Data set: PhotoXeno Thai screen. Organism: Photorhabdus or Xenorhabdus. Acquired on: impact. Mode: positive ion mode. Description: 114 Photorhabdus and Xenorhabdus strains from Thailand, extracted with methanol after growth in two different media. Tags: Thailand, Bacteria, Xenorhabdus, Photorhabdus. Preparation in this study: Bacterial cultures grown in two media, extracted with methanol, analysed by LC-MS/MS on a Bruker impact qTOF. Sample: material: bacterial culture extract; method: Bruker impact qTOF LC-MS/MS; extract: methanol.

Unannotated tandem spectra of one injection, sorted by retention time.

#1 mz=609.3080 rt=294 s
mz RelativeIntensity
100.0751 8
110.0583 23
111.0428 16
128.0699 82
129.0697 5
133.0861 8
136.0638 7
146.0809 14
170.0809 84
175.0732 5
176.0553 6
188.0921 74
215.1065 12
232.1340 28
233.1169 13
233.1356 5
250.1442 63
251.1473 7
334.7608 9
343.2851 5
379.2467 7
407.1824 20
408.1714 7
425.1917 133
426.1955 27
609.3087 999

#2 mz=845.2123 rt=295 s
mz RelativeIntensity
97.0270 28
136.0609 874
137.0634 44
232.0830 22
348.0703 999
349.0728 135
410.0269 40
540.0350 57
633.2078 22
845.2131 41

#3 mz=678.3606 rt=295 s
mz RelativeIntensity
97.0258 135
133.0607 186
133.0845 148
136.0620 404
144.0656 127
161.0950 145
170.0803 175
189.1317 175
298.1778 145
327.2464 132
331.1281 113
334.7732 102
348.0701 329
379.2437 393
399.7473 113
433.2065 105
437.2868 108
454.2292 108
504.7491 102
513.3160 132
513.3593 113
518.2974 143
527.5705 102
547.3286 129
647.8492 221
648.3625 145
648.8528 127
650.8483 105
651.8589 108
669.8502 878
669.9839 143
670.3513 999
670.8531 339
673.3495 186
674.3723 145
678.3640 154

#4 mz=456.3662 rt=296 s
mz RelativeIntensity
97.0261 119
104.0520 183
114.0905 672
116.0700 124
136.0602 243
139.0497 999
142.0848 866
144.0643 78
159.0914 68
182.0493 761
183.1510 75
185.1651 180
188.0710 88
188.1761 75
201.0545 194
201.1075 79
202.0590 79
205.0955 75
213.1589 225
230.1966 131
248.0961 97
266.1073 499
297.0755 358
301.6866 73
307.2104 85
326.2472 162
334.7632 349
335.2646 220
342.1837 97
343.2817 382
344.2887 83
376.0522 74
400.2502 185
415.2559 144
451.2685 86
456.3666 660

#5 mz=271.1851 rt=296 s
mz RelativeIntensity
95.0594 117
105.0335 66
109.0755 114
112.0836 116
113.0904 75
114.0896 286
114.1047 95
126.1013 66
127.0870 66
128.0419 64
128.0706 64
128.1062 999
130.0648 399
132.0791 103
132.0997 155
134.0272 66
137.0712 325
142.0843 155
144.0794 112
146.0590 82
150.9504 75
155.0988 74
157.0651 273
159.0916 215
170.0583 80
173.0589 68
180.1129 121
181.1266 81
188.0701 163
197.1271 141
199.1182 68
211.1227 137
225.1714 70
227.1759 77
253.1658 75
256.8362 74

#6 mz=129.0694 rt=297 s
mz RelativeIntensity
95.0533 127
102.0459 416
103.0514 308
105.0421 186
105.0675 44
115.0478 118
126.0435 259
127.0538 999
129.0662 524

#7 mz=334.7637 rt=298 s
mz RelativeIntensity
100.0741 46
114.0903 999
115.0937 70
131.1283 49
142.0855 859
143.0889 61
185.1646 412
186.1679 47
188.1756 25
196.1338 22
213.1604 484
214.1638 58
227.1756 23
230.1973 170
326.2451 421
327.2480 84
334.7628 139

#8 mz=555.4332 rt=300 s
mz RelativeIntensity
114.0891 504
120.0812 298
121.0857 167
136.0614 226
142.0862 747
156.1019 233
169.1319 164
173.0430 220
177.0342 308
183.1507 190
185.1658 229
204.0665 200
211.1401 403
213.1304 174
213.1602 367
214.1631 200
228.1018 157
229.1561 177
263.1380 197
298.1767 239
319.0784 177
326.2428 350
326.2831 213
327.1362 246
327.2405 187
334.7603 210
335.2664 213
341.0613 167
343.2790 197
344.1587 170
372.2345 200
379.2468 210
441.2180 324
456.3627 236
465.7804 157
555.4321 999

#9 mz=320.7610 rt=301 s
mz RelativeIntensity
100.1107 999
101.1142 72
114.0902 732
115.0931 61
127.0385 31
128.1062 267
129.1101 21
142.0855 734
143.0887 60
151.0380 88
156.1015 189
157.1371 71
171.1493 76
185.1643 124
188.1755 282
189.1777 32
191.0703 26
196.1325 49
199.1810 91
210.1487 41
213.1593 225
214.1630 30
227.1752 353
228.1781 28
259.0601 127
301.0700 36
301.2601 104
315.2761 20
320.7605 119

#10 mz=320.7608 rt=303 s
mz RelativeIntensity
100.0750 21
100.1109 764
101.1138 59
114.0904 870
115.0932 57
128.1059 175
142.0856 999
143.0890 82
150.1292 31
152.9471 22
156.1013 130
157.1362 46
171.1488 44
185.1647 193
186.1675 29
188.1754 220
189.1788 31
196.1333 97
199.1813 73
202.1911 132
203.1935 22
210.1490 31
212.1490 21
213.1597 340
214.1629 37
220.1679 38
227.1750 283
228.1783 50
241.1910 24
259.0593 32
301.2598 87
312.2478 34
315.2736 57
318.1658 86
320.7600 209

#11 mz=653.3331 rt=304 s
mz RelativeIntensity
101.0684 14
126.0536 15
129.1013 56
133.0611 21
133.0853 30
134.0643 13
143.1190 22
183.1518 17
200.1018 45
210.1125 15
213.1605 37
227.1377 69
241.1551 93
243.1629 13
297.0752 17
298.1749 34
312.1925 52
405.2444 16
421.2588 17
553.2946 14
618.3699 17
618.8573 28
622.3309 15
632.3533 25
635.3056 13
637.2935 13
640.3597 31
640.8565 76
641.3501 45
641.8558 32
643.8254 33
644.3246 47
644.8235 20
647.3682 14
647.8800 18
653.3345 999

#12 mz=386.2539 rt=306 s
mz RelativeIntensity
110.0570 66
112.0866 72
117.0710 58
119.0853 61
128.0697 76
129.0683 149
131.0483 660
132.0511 66
134.0264 232
136.9736 456
142.0856 55
147.0802 214
149.0227 56
154.9829 67
157.0642 601
158.0677 70
159.0894 101
188.0382 90
202.0855 89
212.1505 70
213.1609 62
214.9879 234
216.0855 58
219.1140 67
230.9603 146
248.9730 93
252.0704 150
259.1059 79
308.9741 188
317.0941 122
326.2417 58
372.1707 58
377.7430 64
379.2464 67
382.1573 124
386.2525 999

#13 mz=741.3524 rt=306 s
mz RelativeIntensity
126.0538 62
133.0887 140
136.0580 65
136.0732 73
158.0451 45
159.0931 54
165.0649 50
183.1488 120
201.1327 47
211.1437 70
215.1085 153
216.1096 46
232.1351 125
233.1313 61
250.1427 304
268.1541 230
284.1398 81
288.1541 45
311.0865 45
324.2268 53
327.1357 66
390.1454 44
398.1878 53
402.1681 61
407.1785 108
408.1604 79
425.1900 232
426.1645 55
439.2924 60
443.2025 999
451.2671 73
465.1779 44
478.1956 73
494.2426 46
511.2655 103
668.2636 44

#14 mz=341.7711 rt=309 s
mz RelativeIntensity
100.1107 72
114.0903 999
115.0933 56
128.1063 55
131.1285 41
142.0856 806
143.0886 65
156.1017 34
185.1648 95
188.1754 31
196.1340 22
199.1802 296
200.1835 37
213.1665 84
227.1753 307
228.1788 48
230.1975 166
231.2004 23
240.1824 21
326.2530 93
340.2595 308
341.7705 125

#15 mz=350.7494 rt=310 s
mz RelativeIntensity
114.0905 215
118.0671 615
119.0699 28
120.0642 32
120.0812 27
129.0685 37
130.0642 31
132.0641 33
133.0855 34
134.0252 26
141.0695 45
142.0849 215
151.9839 35
159.0914 45
173.0419 999
174.0450 111
185.1645 53
187.0572 28
188.0698 23
203.1095 21
212.1291 22
213.1622 61
215.0529 25
217.1366 190
218.1388 27
230.1962 71
233.0625 52
245.1324 81
286.2058 36
286.7073 26
326.2463 34
343.2812 302
344.2859 57
347.1709 31
349.1765 23
350.7473 80

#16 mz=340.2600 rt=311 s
mz RelativeIntensity
100.0742 20
100.1107 413
101.1138 25
114.0903 999
115.0936 67
128.1061 171
131.1284 33
142.0856 390
143.0894 27
156.1010 65
185.1647 69
199.1804 59
213.1653 54
227.1755 72
230.1974 85
326.2526 31
340.2606 47

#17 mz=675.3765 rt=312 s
mz RelativeIntensity
111.0449 30
126.0545 26
129.0708 33
132.0654 26
133.0851 54
150.0569 44
157.0668 39
173.0417 181
174.0450 28
179.0476 35
233.0629 70
234.0643 24
343.2806 28
354.0831 52
379.7459 26
415.2007 66
673.3392 999

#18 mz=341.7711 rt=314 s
mz RelativeIntensity
100.0743 26
100.1106 999
101.1139 64
114.0902 598
115.0936 39
128.1061 125
131.1282 35
142.0855 514
143.0887 34
156.1015 81
185.1646 156
199.1801 120
213.1613 182
214.1642 21
227.1755 165
228.1789 21
230.1973 101
326.2480 80
340.1778 23
340.2597 213
341.7704 140

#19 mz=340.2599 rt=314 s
mz RelativeIntensity
100.0744 27
100.1107 799
101.1140 44
114.0903 999
115.0934 62
128.1062 155
131.1283 33
142.0857 392
143.0889 27
156.1016 57
185.1648 81
199.1804 44
213.1622 88
227.1758 70
230.1974 60
244.2132 21
326.2496 37
340.2606 38

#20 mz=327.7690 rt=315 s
mz RelativeIntensity
100.1106 999
101.1130 55
105.0679 41
114.0902 681
120.0796 42
128.1060 460
130.0641 55
133.0841 42
142.0853 669
143.0874 95
144.0788 41
152.9464 63
156.1011 424
157.1048 43
157.1373 50
159.0926 46
171.1487 57
185.1636 108
187.1324 87
188.0708 53
188.0933 41
188.1760 206
196.1329 41
199.1813 108
202.1916 108
210.1487 88
213.1595 205
215.1054 44
227.1753 325
228.1776 47
229.0965 39
241.1916 87
286.2071 49
315.2755 81
326.2453 120
327.7666 172

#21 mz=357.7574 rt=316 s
mz RelativeIntensity
99.0424 293
100.0501 126
100.1107 999
101.1140 61
111.0424 255
113.0584 62
114.0902 547
118.0677 596
122.0638 356
125.0591 67
128.1060 202
129.0544 92
131.0688 88
133.0848 730
134.0266 382
142.0853 567
144.0775 184
155.0699 161
156.1006 237
166.0904 124
173.0424 103
173.0815 73
174.0580 93
175.0959 62
177.1121 153
185.1651 244
197.1084 63
199.1808 176
213.1596 201
219.1217 69
227.1751 135
245.1362 67
326.2440 97
340.2601 145
343.2822 230
357.7573 159

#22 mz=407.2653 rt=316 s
mz RelativeIntensity
106.0646 231
110.0584 88
118.0636 380
120.0798 744
121.0827 112
126.1019 55
130.0500 54
130.0620 47
132.1010 60
133.0627 65
135.0912 999
136.0947 71
142.0844 61
146.0588 349
149.0571 44
153.1275 55
154.0858 41
159.0917 42
163.0866 211
175.1112 88
201.0908 207
203.1541 160
215.1083 44
218.1172 183
219.1001 62
231.1477 47
232.1314 44
236.1282 270
245.1857 150
248.1757 756
249.1776 106
259.1450 49
276.1691 72
283.2006 51
347.7203 58
394.1516 56

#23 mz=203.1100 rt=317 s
mz RelativeIntensity
95.0705 51
96.0785 40
97.0803 47
103.0548 41
105.0434 56
105.0694 71
106.0645 382
107.0705 71
108.0795 130
110.0824 48
115.0510 78
117.0556 127
118.0638 808
119.0678 211
120.0824 49
123.0035 43
124.1115 41
124.9652 40
130.0656 54
132.0581 71
132.0808 43
134.0924 57
135.0905 999
135.9453 51
136.0980 80
144.0817 60
146.0609 60
152.0591 43
154.0639 40
160.0753 54
162.0567 40
171.0579 54
173.0596 222
173.0831 43
174.0637 107
178.0722 41

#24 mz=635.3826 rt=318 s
mz RelativeIntensity
120.0799 284
131.0547 79
132.1003 96
133.0840 347
137.0580 94
167.0591 98
170.0812 85
189.1362 83
201.0524 74
201.1197 98
213.1239 331
216.1017 98
221.1409 124
230.1377 133
233.1244 83
233.1627 142
261.1577 240
309.1769 109
336.1878 105
360.1938 133
379.2471 111
393.2602 999
393.7610 635
399.7531 85
422.0808 79
423.2877 142
429.1694 83
459.7693 76
473.2752 85
520.3182 107
527.3330 81
547.8633 81
587.3699 89
598.1927 79
599.3044 100
635.3846 79

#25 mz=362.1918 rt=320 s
mz RelativeIntensity
99.0421 10
100.1102 75
101.1145 15
112.0862 10
114.0900 82
118.0672 73
120.0625 21
120.0792 9
122.0249 9
122.0616 12
128.1058 13
133.0853 60
134.0271 20
142.0851 72
144.0761 51
156.1001 10
166.0901 40
177.1111 19
185.1635 28
188.1033 15
188.1770 22
201.0531 13
210.1180 12
213.1598 41
227.1735 10
250.1480 10
326.2426 42
337.1692 12
343.2823 27
344.2832 21
358.2562 11
358.2981 10
359.1823 106
359.6865 51
360.1859 13
362.1912 999

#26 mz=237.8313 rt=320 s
mz RelativeIntensity
95.0586 51
105.0683 999
106.0736 81
112.0855 101
114.0908 52
119.0852 61
120.0422 63
121.0466 51
122.0581 61
122.0955 308
126.0993 153
128.1169 52
130.0684 54
142.0634 69
150.1140 54
151.0869 138
151.1225 291
152.0891 72
158.0118 61
158.9627 73
159.0940 84
160.0988 74
161.0824 52
162.9730 150
165.0656 74
173.0819 94
179.1167 110
212.0783 56
213.1373 74
215.1439 132
221.1275 205
221.1620 86
222.1321 81
235.1076 61
236.1421 64
237.8325 101

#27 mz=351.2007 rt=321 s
mz RelativeIntensity
100.1107 999
101.1143 56
114.0901 385
115.0933 37
126.1009 36
128.1063 141
133.0849 45
142.0855 290
144.0768 33
156.1015 78
159.0928 24
166.0894 34
185.1638 34
188.0702 24
199.1804 111
213.1674 47
213.1953 47
227.1767 103
230.1968 72
241.1920 44
244.2124 21
286.2045 29
326.2548 40
340.2611 55
343.2809 356
344.2824 44
347.2075 28
348.7780 87
349.2788 31

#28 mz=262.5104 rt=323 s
mz RelativeIntensity
97.0746 56
112.0860 93
115.0847 106
126.1012 194
130.0647 290
131.0481 999
132.0513 89
132.0797 125
135.0912 77
144.0798 53
146.0605 42
154.0610 45
157.0640 48
159.0449 36
159.0917 414
160.0933 47
170.0591 139
172.0692 41
174.0920 50
185.1030 34
188.1511 106
215.1068 58
216.1019 250
217.1068 39
218.1475 36
221.1599 143
225.0900 45
225.1702 57
237.8308 768
238.1642 214
239.1871 57
245.1284 335
246.1308 47
253.1660 37
256.2132 83
259.1444 37

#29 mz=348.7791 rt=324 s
mz RelativeIntensity
100.1107 999
101.1141 61
114.0904 420
115.0933 24
128.1062 280
131.1288 32
142.0854 379
143.0890 26
156.1013 206
185.1648 67
199.1803 208
200.1835 25
213.1641 52
213.1957 24
227.1758 205
228.1796 28
230.1974 88
241.1910 37
244.2134 44
326.2494 23
340.2607 192
341.2646 36
343.2816 260
344.2852 51
348.7789 180

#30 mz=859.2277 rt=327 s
mz RelativeIntensity
97.0270 23
136.0608 735
137.0634 44
348.0701 999
349.0729 113
350.0752 20
410.0262 39
540.0346 68
859.2298 43

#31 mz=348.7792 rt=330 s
mz RelativeIntensity
100.1106 999
101.1139 71
114.0903 275
128.1059 135
131.1284 24
142.0855 252
156.1015 97
185.1647 83
199.1801 96
213.1601 75
227.1767 112
244.2133 62
326.2453 33
340.2609 123
341.2633 26
343.2816 80
348.7784 108

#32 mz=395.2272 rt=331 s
mz RelativeIntensity
95.0587 45
102.0665 112
112.0852 66
117.0693 43
122.0627 65
124.0800 80
133.0851 881
134.0888 93
142.0860 50
144.0763 635
155.0978 121
159.0914 133
166.0900 387
177.1117 346
188.0704 164
188.1034 193
199.1241 58
205.0972 69
210.1159 110
221.1379 137
241.0303 53
243.1724 62
265.1631 53
270.1910 53
278.0844 62
299.2135 318
299.7136 115
300.2048 212
300.7050 131
362.7298 41
363.2296 40
383.2274 47
383.7315 87
392.2527 999
392.7543 756
393.2442 720

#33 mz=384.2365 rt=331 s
mz RelativeIntensity
102.0663 127
111.0715 23
124.0795 109
133.0855 270
134.0263 999
135.0289 37
136.0224 48
142.0858 22
146.0923 36
148.9730 26
155.0987 65
165.9990 60
173.0415 113
177.1120 89
233.0621 22
348.7791 21
384.2383 32

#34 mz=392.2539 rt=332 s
mz RelativeIntensity
102.0661 55
112.0852 107
122.0642 53
126.1003 64
131.0681 51
132.0791 54
133.0849 439
134.0266 74
136.0229 72
144.0770 386
149.0226 78
159.0914 213
166.0904 240
177.1120 220
183.0823 65
188.0706 362
188.1033 125
189.0729 56
199.1201 85
205.0970 146
210.1158 52
221.1387 63
235.1573 91
244.1616 116
284.2081 82
290.1908 51
299.2137 197
299.7139 83
300.2029 999
300.7045 304
301.2043 64
312.2038 55
329.2301 86
383.2300 121
383.7319 70
392.2528 993

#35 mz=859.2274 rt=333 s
mz RelativeIntensity
97.0273 23
136.0610 799
137.0630 45
232.0831 21
348.0704 999
349.0728 118
410.0267 40
540.0344 72
859.2296 37

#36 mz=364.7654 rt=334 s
mz RelativeIntensity
100.1102 999
101.1146 57
114.0903 337
118.0674 870
119.0711 52
120.0794 47
128.1059 64
129.1076 44
134.0259 916
135.0298 48
142.0862 398
148.9723 61
156.1015 185
159.0912 76
165.9983 47
173.0418 428
174.0426 46
174.0589 59
188.0708 79
199.1794 86
201.0542 64
213.1601 47
217.1355 120
227.1764 134
231.1521 160
232.1354 47
244.2147 84
245.1305 44
259.1457 143
285.0738 57
326.2462 54
340.2621 62
343.2791 113
357.2970 302
358.3021 80
364.7638 205

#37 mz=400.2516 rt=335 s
mz RelativeIntensity
109.0747 23
112.0855 16
115.0850 11
126.1004 11
127.0858 8
129.1014 13
133.0856 13
134.0264 10
146.0596 6
147.0804 6
157.0646 6
159.0912 37
160.0955 7
168.1121 10
188.0705 52
189.0738 7
196.1080 13
205.0969 19
206.1009 6
213.1347 28
232.1338 7
242.1647 9
250.1436 12
251.1706 35
253.1659 11
284.2092 11
298.2236 13
307.2115 241
307.7122 86
308.2146 12
326.2173 9
343.2452 12
370.7283 6
379.2426 7
391.6519 7
400.2508 999

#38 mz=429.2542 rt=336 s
mz RelativeIntensity
96.0434 59
97.0269 31
126.0545 119
133.0853 84
136.0609 329
144.0658 188
159.0912 21
166.0903 64
177.1121 33
188.0704 46
188.1035 33
210.1171 29
215.1065 27
216.1102 33
232.1323 43
233.1365 44
234.1213 21
236.1647 33
250.1440 60
251.1469 99
252.1493 22
284.1855 33
286.2060 33
302.1959 33
336.2136 164
336.7147 60
348.0703 290
379.2458 141
379.7474 51
391.1566 27
408.1859 69
409.1866 21
425.2130 127
425.7229 32
426.2143 95
429.2533 999

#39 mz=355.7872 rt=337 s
mz RelativeIntensity
100.1107 999
101.1139 59
114.0905 148
128.1065 256
131.1286 25
142.0856 120
156.1016 187
157.1053 21
199.1807 85
213.1961 38
227.1763 109
230.1976 20
241.1912 42
244.2137 34
340.2628 41
343.2809 42
354.2756 84
355.7859 59

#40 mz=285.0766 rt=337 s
mz RelativeIntensity
98.0635 65
103.0530 147
105.0331 60
111.0902 61
112.0491 109
115.0524 107
120.0832 395
126.0834 75
128.0613 247
128.1066 252
129.0686 338
130.0856 79
131.0481 159
133.0632 71
141.0881 67
145.0642 112
147.0440 69
149.0589 74
151.0388 100
154.0608 189
155.0600 97
157.0645 803
159.0440 398
173.0596 999
174.0630 127
178.0974 93
191.0845 60
192.0938 61
201.0541 523
202.0567 81
215.1061 180
220.0889 76
220.1080 182
222.1241 62
238.1183 88
258.1118 70
